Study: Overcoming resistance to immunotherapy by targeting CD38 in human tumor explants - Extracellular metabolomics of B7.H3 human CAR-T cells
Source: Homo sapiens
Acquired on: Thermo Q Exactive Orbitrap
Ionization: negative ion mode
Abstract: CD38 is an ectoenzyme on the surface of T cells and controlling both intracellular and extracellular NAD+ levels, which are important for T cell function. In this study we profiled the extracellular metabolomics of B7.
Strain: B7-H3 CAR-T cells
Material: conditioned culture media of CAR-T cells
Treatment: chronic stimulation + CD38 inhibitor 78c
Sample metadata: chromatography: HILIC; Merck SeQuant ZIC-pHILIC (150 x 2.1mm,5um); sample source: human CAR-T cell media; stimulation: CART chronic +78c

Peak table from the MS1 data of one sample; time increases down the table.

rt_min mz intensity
3.15 292.891 2.1e5
3.15 310.901 1.9e5
3.15 205.035 1.6e5
3.15 430.835 1.6e5
3.15 121.034 1.4e5
3.17 682.210 1.9e5
3.17 95.061 1.5e5
3.19 154.014 8.5e5
3.19 729.088 7.3e5
3.19 176.038 6.5e5
3.19 527.013 3.7e5
3.19 198.040 2.9e5
3.19 88.264 2.2e5
3.19 186.113 1.9e5
3.21 95.025 1.6e5
3.21 177.018 1.5e5
3.23 96.977 6.3e5
3.23 125.035 5.5e5
3.23 353.031 5.4e5
3.23 705.160 4.5e5
3.23 353.019 3.0e5
3.25 199.024 2.3e5
3.25 648.999 1.9e5
3.25 526.185 1.4e5
3.26 391.004 3.5e5
3.26 260.049 3.1e5
3.28 117.055 1.2e6
3.32 83.014 5.9e5
3.32 132.056 3.8e5
3.32 257.114 2.9e5
3.34 189.067 3.7e5
3.34 242.012 3.3e5
3.34 379.143 2.9e5
3.36 257.030 3.3e5
3.36 223.024 2.4e5
3.36 204.913 1.7e5
3.38 166.998 9.1e5
3.38 162.960 3.9e5
3.38 238.072 2.4e5
3.38 203.001 1.7e5
3.40 336.898 2.3e5
3.42 276.931 2.5e5
3.44 135.029 3.3e5
3.44 144.066 2.7e5
3.44 161.009 1.5e5
3.46 124.991 4.6e5
3.46 117.019 3.2e5
3.46 168.030 1.8e5
3.46 168.999 1.5e5
3.50 217.035 8.9e5
3.50 119.035 1.5e5
3.54 139.076 2.8e5
3.54 188.002 2.6e5
3.56 248.973 2.5e5
3.58 193.061 3.7e5
3.58 298.913 3.4e5
3.58 203.019 2.7e5
3.58 284.041 1.9e5
3.58 281.089 1.7e5
3.60 100.985 1.2e6
3.60 255.088 5.5e5
3.60 132.056 5.3e5
3.60 121.052 3.7e5
3.60 122.967 3.4e5
3.60 255.098 2.6e5
3.60 107.061 2.4e5
3.60 225.051 1.9e5
3.60 95.061 1.6e5
3.62 87.045 1.1e6
3.63 125.072 1.4e6
3.63 111.056 2.3e5
3.65 221.030 1.7e5
3.69 126.019 1.9e5
3.71 243.050 2.9e5
3.71 350.017 2.2e5
3.73 138.056 3.7e5
3.75 211.072 7.4e5
3.75 145.014 7.2e5
3.75 151.051 6.4e5
3.75 248.997 3.5e5
3.75 149.047 2.3e5
3.77 150.056 1.6e6
3.77 109.040 7.1e5
3.77 194.045 5.8e5
3.77 203.002 2.9e5
3.77 124.004 2.3e5
3.79 357.101 1.1e6
3.79 101.024 1.1e6
3.79 178.047 7.5e5
3.79 204.033 6.7e5
3.79 166.051 6.7e5
3.79 177.022 5.6e5
3.79 133.991 4.9e5
3.79 126.056 2.6e5
3.79 210.088 2.3e5
3.79 194.049 2.3e5
3.79 232.119 1.8e5
3.81 111.008 1.2e6
3.81 73.029 3.1e5
3.81 115.003 3.0e5
3.81 204.051 1.5e5
3.83 247.045 1.7e5
3.87 99.009 8.3e5
3.87 228.051 4.2e5
3.87 125.035 2.8e5
3.89 132.056 7.0e5
3.89 182.045 4.0e5
3.89 163.062 3.9e5
3.89 157.052 3.3e5
3.89 185.009 3.3e5
3.89 136.040 2.6e5
3.89 159.067 2.5e5
3.89 164.035 1.8e5
3.89 292.891 1.5e5
3.91 180.030 3.7e5
3.91 218.066 2.4e5
3.91 213.051 1.5e5
3.93 224.020 3.1e5
3.95 429.027 3.6e5
3.97 205.069 2.0e5
3.97 295.039 2.0e5
3.97 291.097 1.5e5
3.98 355.074 2.4e5
4.00 589.161 3.5e5
4.00 192.033 2.9e5
4.00 252.087 1.8e5
4.02 169.061 7.6e5
4.02 93.046 1.6e5
4.04 127.003 7.7e5
4.04 333.091 7.1e5
4.04 157.077 3.5e5
4.04 437.013 2.2e5
4.04 455.023 1.4e5
4.06 258.061 1.9e5
4.08 183.077 1.3e6
4.08 115.040 1.2e6
4.08 245.030 8.9e5
4.08 154.070 7.4e5
4.08 152.035 2.9e5
4.08 196.025 2.2e5
4.08 241.046 1.7e5
4.10 170.045 1.4e6
4.10 212.002 1.2e6
4.10 249.062 9.5e5
4.10 96.977 8.0e5
4.10 186.040 3.0e5
4.10 222.077 2.7e5
4.10 181.995 2.5e5
4.10 392.014 2.0e5
4.12 227.067 3.0e5
4.14 103.040 1.6e6
4.14 230.066 1.1e6
4.14 161.045 4.0e5
4.14 167.046 2.6e5
4.14 651.035 2.4e5
4.14 486.136 1.9e5
4.16 232.924 1.2e6
4.16 353.049 9.4e5
4.16 132.056 8.6e5
4.16 121.052 6.2e5
4.16 171.067 5.8e5
4.16 118.041 4.4e5
4.16 158.045 4.2e5
4.16 370.868 3.9e5
4.16 194.939 3.6e5
4.16 120.056 3.4e5
4.16 130.041 3.3e5
4.16 247.033 3.2e5
4.16 310.901 3.1e5
4.16 159.067 3.0e5
4.16 105.045 2.2e5
4.16 225.088 2.2e5
4.16 198.078 2.2e5
4.16 188.092 1.7e5
4.16 174.954 1.7e5
4.16 177.078 1.7e5
4.16 334.095 1.6e5
4.16 196.062 1.6e5
4.18 397.963 2.5e5
4.20 259.976 1.6e5
4.20 229.986 1.6e5
4.22 111.008 1.3e6
4.22 790.939 5.3e5
4.22 179.054 5.2e5
4.22 133.040 3.4e5
4.22 479.196 2.7e5
4.22 258.984 2.3e5
4.24 607.171 1.6e6
4.24 198.040 2.2e5
4.24 122.044 2.1e5
4.24 152.988 2.1e5
4.24 308.980 1.8e5
4.24 350.974 1.4e5
4.26 242.012 5.7e5
4.26 153.990 3.3e5
4.26 257.030 2.9e5
4.26 96.985 2.1e5
4.26 276.987 1.7e5
4.27 257.981 1.5e6
4.27 153.996 1.1e6
4.27 154.998 6.0e5
4.27 134.061 3.9e5
4.29 285.024 5.4e5
4.29 103.003 5.2e5
4.29 241.035 2.2e5
4.29 197.986 2.0e5
4.31 238.035 2.5e5
4.31 259.984 2.3e5
4.31 399.056 1.7e5
4.33 75.009 9.2e5
4.33 138.985 1.8e5
4.35 131.071 2.6e5
4.35 463.117 2.4e5
4.35 438.133 2.3e5
4.35 474.172 1.6e5
4.35 169.991 1.6e5
4.37 307.988 2.5e5
4.39 132.056 1.4e6
4.39 145.052 1.1e6
4.39 232.924 1.1e6
4.39 121.052 9.8e5
4.39 163.062 8.9e5
4.39 131.036 8.1e5
4.39 141.067 7.2e5
4.39 171.067 7.1e5
4.39 122.036 6.5e5
4.39 148.051 6.0e5
4.39 134.036 5.3e5
4.39 157.052 4.4e5
4.39 133.052 4.3e5
4.39 108.020 4.3e5
4.39 374.087 4.3e5
4.39 136.051 4.2e5
4.39 175.062 4.2e5
4.39 159.067 4.0e5
4.39 389.091 3.8e5
4.39 202.072 3.5e5
4.39 189.078 3.3e5
4.39 130.041 3.1e5
4.39 187.062 3.0e5
4.39 370.868 3.0e5
4.39 147.067 3.0e5
4.39 310.901 3.0e5
4.39 186.078 2.9e5
4.39 162.067 2.8e5
4.39 150.067 2.7e5
4.39 214.073 2.3e5
4.39 210.078 2.1e5
4.39 184.061 2.1e5
4.39 228.114 2.0e5
4.39 82.041 1.9e5
4.39 351.076 1.9e5
4.39 240.084 1.9e5
4.39 160.061 1.9e5
4.39 215.056 1.7e5
4.39 138.067 1.6e5
4.39 228.088 1.6e5
4.39 173.082 1.5e5
4.39 120.020 1.5e5
4.39 178.062 1.5e5
4.39 144.056 1.5e5
4.39 196.062 1.4e5
4.41 288.108 1.0e6
4.41 408.105 3.2e5
4.41 228.135 1.7e5
4.41 345.065 1.5e5
4.41 353.097 1.5e5
4.43 747.075 3.5e5
4.43 685.203 1.5e5
4.45 137.072 1.0e6
4.45 228.138 2.0e5
4.47 277.017 4.8e5
4.47 570.212 2.3e5
4.47 584.975 1.5e5
4.49 121.052 6.4e5
4.49 189.004 5.5e5
4.49 329.093 4.6e5
4.49 132.012 3.4e5
4.49 230.132 2.8e5
4.49 188.062 2.6e5
4.49 395.065 2.1e5
4.49 172.061 2.1e5
4.49 349.077 2.0e5
4.49 86.025 1.9e5
4.49 219.051 1.8e5
4.49 263.098 1.7e5
4.49 166.062 1.6e5
4.49 143.976 1.6e5
4.51 541.112 4.6e5
4.51 573.139 2.7e5
4.51 389.058 2.4e5
4.51 296.100 2.1e5
4.51 208.118 1.6e5
4.51 177.040 1.5e5
4.54 211.024 2.3e5
4.56 110.975 1.2e6
4.56 89.024 1.1e6
4.56 219.106 9.9e5
4.56 117.019 6.4e5
4.56 155.082 2.8e5
4.56 157.087 2.4e5
4.58 145.014 4.4e5
4.58 197.076 3.2e5
4.58 144.103 2.7e5
4.58 199.072 1.7e5
4.58 164.058 1.6e5
4.60 113.048 1.8e5
4.62 315.035 2.8e5
4.64 115.070 1.2e6
4.64 477.051 5.2e5
4.64 221.030 4.4e5
4.64 391.014 3.8e5
4.64 309.022 2.9e5
4.64 244.083 2.2e5
4.64 468.991 1.8e5
4.66 243.050 1.4e6
4.66 399.023 6.8e5
4.66 227.019 6.7e5
4.66 288.044 6.5e5
4.66 236.092 5.3e5
4.66 499.138 1.9e5
4.68 640.154 1.3e6
4.68 509.077 7.7e5
4.68 225.040 1.9e5
4.70 221.066 5.5e5
4.70 269.030 3.5e5
4.70 103.999 3.5e5
4.70 99.009 3.3e5
4.70 210.040 3.0e5
4.70 463.084 2.8e5
4.70 161.009 2.0e5
4.70 155.002 1.5e5
4.72 85.029 6.4e5
4.72 165.040 3.7e5
4.72 322.077 3.2e5
4.72 218.054 2.2e5
4.72 331.047 1.5e5
4.74 115.003 7.8e5
4.74 307.126 3.7e5
4.74 303.035 1.5e5
4.76 151.003 4.9e5
4.77 76.970 1.6e6
4.77 169.014 3.8e5
4.77 153.030 2.2e5
4.79 164.063 4.9e5
4.79 125.024 3.4e5
4.79 350.036 2.8e5
4.79 307.135 2.3e5
4.81 132.056 7.2e5
4.81 352.105 5.7e5
4.81 173.045 5.7e5
4.81 121.052 5.6e5
4.81 307.093 5.3e5
4.81 307.097 5.3e5
4.81 148.051 4.6e5
4.81 258.076 2.9e5
4.81 150.056 2.8e5
4.81 312.108 2.7e5
4.81 451.027 2.0e5
4.81 192.048 2.0e5
4.81 154.062 1.7e5
4.81 323.139 1.7e5
4.81 118.038 1.6e5
4.81 277.144 1.5e5
4.81 201.077 1.5e5
4.83 312.094 1.9e5
4.83 158.061 1.5e5
4.85 454.065 1.0e6
4.85 172.098 1.8e5
4.85 145.070 1.7e5
4.85 305.096 1.5e5
4.87 112.040 7.7e5
4.87 518.126 5.9e5
4.87 173.095 5.8e5
4.87 478.066 4.7e5
4.87 258.061 3.9e5
4.87 228.051 3.5e5
4.87 217.035 2.3e5
4.87 317.051 1.8e5
4.87 192.013 1.7e5
4.89 232.924 1.0e6
4.89 595.172 6.4e5
4.89 204.064 5.2e5
4.89 165.069 4.0e5
4.89 292.891 3.7e5
4.89 173.009 3.7e5
4.89 194.939 3.5e5
4.89 265.074 3.2e5
4.89 274.127 3.1e5
4.89 141.019 2.9e5
4.89 192.066 2.9e5
4.89 338.036 2.7e5
4.89 208.061 2.7e5
4.89 233.092 2.5e5
4.89 156.075 2.3e5
4.89 258.007 2.0e5
4.89 546.154 1.9e5
4.89 231.141 1.8e5
4.91 265.043 3.2e5
4.91 171.029 3.0e5
